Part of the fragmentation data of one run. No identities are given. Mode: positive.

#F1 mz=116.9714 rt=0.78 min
major, > 25 %: [116.0696, 116.9740, 117.0729]

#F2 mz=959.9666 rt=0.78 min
major, > 25 %: [957.9824, 959.9755]
moderate, 5–25 %: [310.1420, 424.4723, 439.0329, 443.0929, 539.9431, 591.0405, 641.8923, 659.8700]

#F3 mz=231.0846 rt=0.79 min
major, > 25 %: [231.0851]
moderate, 5–25 %: [86.0940, 113.9654, 172.0277, 184.1207, 199.1040, 200.0995, 227.9608]
minor, ≤ 5 %: [190.9438]

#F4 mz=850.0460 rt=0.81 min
major, > 25 %: [675.9788, 808.0012, 850.0487]
moderate, 5–25 %: [245.9335, 299.9275, 543.9664, 583.9563, 808.9839, 809.0259, 810.0289]

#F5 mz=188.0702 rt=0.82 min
major, > 25 %: [188.0680]
moderate, 5–25 %: [128.9499, 143.1194, 146.0562, 151.0738, 155.0617, 161.0888, 170.0597]
minor, ≤ 5 %: [118.0677, 171.1199]

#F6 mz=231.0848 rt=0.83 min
major, > 25 %: [231.0844]
moderate, 5–25 %: [86.1048, 132.1017, 154.9959, 168.1400, 173.0829, 215.1366]

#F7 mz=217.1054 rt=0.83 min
major, > 25 %: [217.1068]
moderate, 5–25 %: [111.1174, 130.9958, 139.0296, 176.0968, 195.1928]
minor, ≤ 5 %: [194.9236]

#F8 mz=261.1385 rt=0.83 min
major, > 25 %: [189.9656, 197.1283, 242.1492, 243.1311, 244.1400]
moderate, 5–25 %: [132.0990, 198.1272, 203.1314, 243.2251]

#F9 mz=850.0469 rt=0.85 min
major, > 25 %: [808.0014, 850.0501]
moderate, 5–25 %: [237.9726, 245.9369, 543.9550, 553.9980, 635.9643, 675.9776, 809.0144]
minor, ≤ 5 %: [563.9785]

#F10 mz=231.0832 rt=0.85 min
major, > 25 %: [231.0817]
moderate, 5–25 %: [86.0957, 109.0592, 157.1224, 175.0376, 184.1168, 197.1160, 213.1815, 229.2135]

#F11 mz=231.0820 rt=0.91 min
major, > 25 %: [231.0841]
moderate, 5–25 %: [84.0430, 89.0673, 139.0924, 173.0754, 184.1150, 204.0773, 213.9206]

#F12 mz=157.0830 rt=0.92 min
major, > 25 %: [157.0809]
moderate, 5–25 %: [95.0561]

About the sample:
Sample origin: Homo sapiens
Instrument: maXis
Preparation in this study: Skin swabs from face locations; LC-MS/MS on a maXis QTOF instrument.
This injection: material: facial skin swab; time: day 14, 4 hours after use; treatment: Colgate facial cleanser
Title: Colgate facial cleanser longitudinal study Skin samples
